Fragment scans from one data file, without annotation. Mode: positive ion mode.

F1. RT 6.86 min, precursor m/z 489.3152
High [over 50%]: 489.3159. Low [up to 15%]: 123.9086	422.7452	478.6601.

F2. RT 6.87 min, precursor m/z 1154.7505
High [over 50%]: 579.2212	745.2823. Mid [15 to 50%]: 146.1577	262.3311	307.3687	581.0025	691.3387	747.4198	756.1190	1045.7152.

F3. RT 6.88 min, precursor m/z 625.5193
High [over 50%]: 339.2886. Mid [15 to 50%]: 78.0215	79.9266	95.0859	161.8775	330.2906	609.8623	625.5211.

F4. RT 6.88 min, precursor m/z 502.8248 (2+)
High [over 50%]: 284.8890	386.8380	404.8482. Mid [15 to 50%]: 88.1122	164.9297	266.8774	306.8705	368.8257. Low [up to 15%]: 70.6421	72.3499	72.3674	74.8720	80.8618	89.8284	91.3736	241.0392	349.0174	408.9444	530.4160	630.8146.

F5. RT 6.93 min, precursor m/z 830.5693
High [over 50%]: 184.0734. Low [up to 15%]: 62.7566	92.6504	145.4597	170.0556.

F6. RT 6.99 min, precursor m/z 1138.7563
High [over 50%]: 563.2269	675.3531. Mid [15 to 50%]: 219.1745	619.2906	729.2905	731.4166	787.4680	843.5266. Low [up to 15%]: 323.6888	415.1757	471.2391	581.5287	767.3543	785.3419	841.4091.

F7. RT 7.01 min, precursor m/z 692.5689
High [over 50%]: 184.0736. Low [up to 15%]: 185.0772	186.0780.

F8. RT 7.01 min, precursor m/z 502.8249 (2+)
High [over 50%]: 386.8371	404.8479. Mid [15 to 50%]: 88.1123	164.9297	266.8781	284.8895	306.8720	368.8278. Low [up to 15%]: 88.6068	89.1152	109.4302	124.6973	200.1502	357.2150	386.7885	611.6023	720.3409.

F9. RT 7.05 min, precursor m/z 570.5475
High [over 50%]: 570.5477. Low [up to 15%]: 57.0702	81.0697	85.0311	85.1014	90.9747	95.0856	109.1008	116.0822	146.1928	219.1716	225.2231	272.2960	519.8412.

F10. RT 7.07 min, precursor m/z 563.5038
High [over 50%]: 563.5056. Mid [15 to 50%]: 57.0703	81.0702. Low [up to 15%]: 64.0967	67.0546	75.9642	83.0857	95.0858	99.9407	109.1016	184.0514	203.7744	418.2624.

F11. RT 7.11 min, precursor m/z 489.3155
High [over 50%]: 489.3150. Low [up to 15%]: 62.0734	152.9673	223.0960.

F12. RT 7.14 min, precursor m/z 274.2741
High [over 50%]: 274.2742. Low [up to 15%]: 176.0698.

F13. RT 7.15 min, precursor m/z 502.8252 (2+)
High [over 50%]: 284.8886	386.8371	404.8472. Mid [15 to 50%]: 88.1121	164.9303	266.8786	306.8712	368.8277. Low [up to 15%]: 72.8910	78.7836	87.8898	91.3747	108.4021.

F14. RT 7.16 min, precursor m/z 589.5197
High [over 50%]: 589.5195. Low [up to 15%]: 50.9414	51.0425	81.0698	97.1012	135.1173	144.1446	221.1221	276.3004	370.3574	500.3891.

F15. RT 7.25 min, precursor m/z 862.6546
High [over 50%]: 88.1122. Low [up to 15%]: 75.1254	80.3640	106.3211	256.5082	283.7917	449.4740.

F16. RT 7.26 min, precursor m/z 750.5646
High [over 50%]: 184.0735. Low [up to 15%]: 750.5615.

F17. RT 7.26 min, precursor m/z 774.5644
High [over 50%]: 184.0734. Low [up to 15%]: 339.2906	496.3394	774.5604.

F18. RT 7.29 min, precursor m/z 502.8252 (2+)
High [over 50%]: 284.8887	386.8365	404.8477. Mid [15 to 50%]: 88.1123	91.3670	164.9305	266.8784	306.8698	368.8263. Low [up to 15%]: 86.3643	91.3912	97.3549	103.0949	143.5489	153.4584	401.8931	539.7603	707.5486	865.7430.

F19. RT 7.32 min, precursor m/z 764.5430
High [over 50%]: 195.0031. Low [up to 15%]: 184.0739	546.4311	570.5440	592.5263	686.1455	764.5459.

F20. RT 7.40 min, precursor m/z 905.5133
High [over 50%]: 286.9902. Mid [15 to 50%]: 905.5125. Low [up to 15%]: 67.9081	575.8087	826.5942.

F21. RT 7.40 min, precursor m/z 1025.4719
High [over 50%]: 286.9907	905.5162. Low [up to 15%]: 90.9006	97.1219	104.0457	117.8342	212.2252	305.0515	407.9519	442.1289	447.0122	550.5958	632.6479	697.8487	793.4728.

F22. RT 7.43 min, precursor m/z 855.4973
High [over 50%]: 286.9901. Mid [15 to 50%]: 855.4995. Low [up to 15%]: 326.7981	466.9716	747.4664.

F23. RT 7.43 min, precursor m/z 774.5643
High [over 50%]: 184.0735. Low [up to 15%]: 86.0964	104.1073	496.3352	522.3552	589.5154	774.5622.

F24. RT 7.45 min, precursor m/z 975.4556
High [over 50%]: 286.9905	855.5024. Low [up to 15%]: 75.9090	112.9717	184.8350	241.1699	374.8884	412.2088	531.3238	617.7941	620.2921	690.0791	757.8648	975.4497.

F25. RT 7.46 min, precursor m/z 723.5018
High [over 50%]: 723.5019. Mid [15 to 50%]: 184.0736. Low [up to 15%]: 59.0496	105.8976	246.9230	248.8027	261.8043	263.2641	270.0898	294.3563	495.2910	552.3748.

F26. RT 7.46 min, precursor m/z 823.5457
High [over 50%]: 459.2455	485.2633. Mid [15 to 50%]: 96.0360	99.0305	120.9661	133.0874	339.2894	351.7713	365.3038	517.8099.

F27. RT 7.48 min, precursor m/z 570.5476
High [over 50%]: 570.5482. Mid [15 to 50%]: 89.0598	133.0862	298.7598	374.3857	426.0353.

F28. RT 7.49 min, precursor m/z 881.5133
High [over 50%]: 286.9904	881.5125. Low [up to 15%]: 87.8906	277.3272	452.9337	663.7699.

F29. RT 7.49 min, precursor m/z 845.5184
High [over 50%]: 542.4924	666.4818	725.5562. Low [up to 15%]: 79.9509	86.0964	184.0738	223.1052	247.9685	829.9937.

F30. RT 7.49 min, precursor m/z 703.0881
High [over 50%]: 184.0734. Low [up to 15%]: 86.0965.

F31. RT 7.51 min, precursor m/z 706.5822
High [over 50%]: 184.0736. Mid [15 to 50%]: 185.0771	186.0779. Low [up to 15%]: 86.0965	187.0815.

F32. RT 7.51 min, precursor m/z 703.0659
High [over 50%]: 184.0734. Low [up to 15%]: 86.0965.

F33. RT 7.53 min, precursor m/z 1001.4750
High [over 50%]: 286.9896	881.5089. Low [up to 15%]: 87.0600	119.8629	121.0660	131.1082	291.3047	628.4748	883.3348.

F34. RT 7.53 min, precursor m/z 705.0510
High [over 50%]: 184.0733. Mid [15 to 50%]: 185.0768. Low [up to 15%]: 86.0964	186.0777.

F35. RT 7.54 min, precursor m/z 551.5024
High [over 50%]: 551.5084. Mid [15 to 50%]: 57.0703	71.0856	95.0857. Low [up to 15%]: 74.9099	83.0860	109.1018	231.7534	345.8654.

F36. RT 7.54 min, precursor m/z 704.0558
High [over 50%]: 184.0735. Low [up to 15%]: 86.0965	185.0770.

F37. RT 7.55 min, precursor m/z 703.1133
High [over 50%]: 184.0734.

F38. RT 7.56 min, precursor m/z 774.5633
High [over 50%]: 184.0735. Mid [15 to 50%]: 496.3436. Low [up to 15%]: 86.0965	104.1073	300.3759	339.2889	403.7407	522.3543	540.7885	589.5225	774.5596.

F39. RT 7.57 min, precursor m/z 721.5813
High [over 50%]: 184.0736.

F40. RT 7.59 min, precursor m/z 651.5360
High [over 50%]: 651.5283. Mid [15 to 50%]: 55.8986	57.0704	65.0454	67.0546	71.0860	79.0542	81.0701	81.9861	93.0703	109.1013	131.1604	170.8635	262.2724	324.9898	348.8282	374.7233	387.4294	475.9111.

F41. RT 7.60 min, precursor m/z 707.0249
High [over 50%]: 184.0734. Low [up to 15%]: 185.0769.

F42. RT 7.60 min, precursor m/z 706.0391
High [over 50%]: 184.0734.

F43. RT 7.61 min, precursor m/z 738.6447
High [over 50%]: 184.0735. Low [up to 15%]: 86.0966.

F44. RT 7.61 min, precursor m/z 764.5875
High [over 50%]: 184.0735. Low [up to 15%]: 623.5026	706.5396.

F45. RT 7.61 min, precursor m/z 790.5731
High [over 50%]: 184.0735. Low [up to 15%]: 91.3744	93.4884	122.4291	148.0114	163.4116	170.7688	447.3715.

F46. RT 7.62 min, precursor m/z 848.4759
High [over 50%]: 146.9821	669.4434	728.5212. Mid [15 to 50%]: 545.4510. Low [up to 15%]: 86.0969	87.9022	110.0256	157.0389	376.0084	546.9750	721.6731	827.0837.

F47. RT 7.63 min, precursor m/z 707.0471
High [over 50%]: 184.0734. Low [up to 15%]: 185.0768.

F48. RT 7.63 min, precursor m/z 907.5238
High [over 50%]: 286.9902	907.5271. Low [up to 15%]: 67.8864	86.0963	94.0496	98.9842	158.1920	386.1368	689.2545.

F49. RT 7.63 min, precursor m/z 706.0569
High [over 50%]: 184.0734.

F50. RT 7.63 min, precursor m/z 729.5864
High [over 50%]: 184.0735. Low [up to 15%]: 86.0965	146.9819	524.4760	546.4573	670.4506.

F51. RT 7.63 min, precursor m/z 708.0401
High [over 50%]: 184.0735. Mid [15 to 50%]: 185.0770. Low [up to 15%]: 186.0778.

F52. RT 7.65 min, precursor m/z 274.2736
High [over 50%]: 274.2740. Low [up to 15%]: 75.9101.

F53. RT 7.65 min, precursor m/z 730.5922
High [over 50%]: 184.0734. Low [up to 15%]: 86.0964	185.0770.

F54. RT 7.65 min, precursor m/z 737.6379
High [over 50%]: 184.0735.

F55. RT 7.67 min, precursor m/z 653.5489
High [over 50%]: 653.5487. Low [up to 15%]: 67.0545	71.0856	83.0855	91.0547	93.0701	95.0851	109.1016	267.2679	421.6663.

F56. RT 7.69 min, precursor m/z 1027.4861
High [over 50%]: 286.9901	907.5228. Low [up to 15%]: 89.9438	147.8429	214.0680	319.1826	617.8810	911.7598.

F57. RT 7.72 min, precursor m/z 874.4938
High [over 50%]: 571.4710	695.4619	754.5375. Mid [15 to 50%]: 86.0965	146.9819. Low [up to 15%]: 113.1140	153.1175	317.8436	344.3018	549.4924.

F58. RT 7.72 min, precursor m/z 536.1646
High [over 50%]: 299.0618. Mid [15 to 50%]: 149.0449	281.0518	415.0356. Low [up to 15%]: 73.0470	123.9489	167.0556	239.0951	246.3067	344.9754	359.0294	428.2901	485.3716	503.1071.

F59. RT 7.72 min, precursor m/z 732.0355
High [over 50%]: 184.0734.

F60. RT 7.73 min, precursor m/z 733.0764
High [over 50%]: 184.0735. Low [up to 15%]: 185.0769.

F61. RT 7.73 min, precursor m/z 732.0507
High [over 50%]: 184.0735.

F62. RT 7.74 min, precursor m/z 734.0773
High [over 50%]: 184.0735. Mid [15 to 50%]: 185.0770. Low [up to 15%]: 86.0965.

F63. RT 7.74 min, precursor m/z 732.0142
High [over 50%]: 184.0732.

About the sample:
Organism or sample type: Homo sapiens
Acquired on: Thermo Q Exactive Orbitrap
Study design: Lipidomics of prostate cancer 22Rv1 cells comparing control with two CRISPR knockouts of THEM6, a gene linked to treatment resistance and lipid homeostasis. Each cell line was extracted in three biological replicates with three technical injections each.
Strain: 22Rv1
Material: prostate cancer cells
Extract: butanol-methanol 1:1
Genotype: wild type control
Sample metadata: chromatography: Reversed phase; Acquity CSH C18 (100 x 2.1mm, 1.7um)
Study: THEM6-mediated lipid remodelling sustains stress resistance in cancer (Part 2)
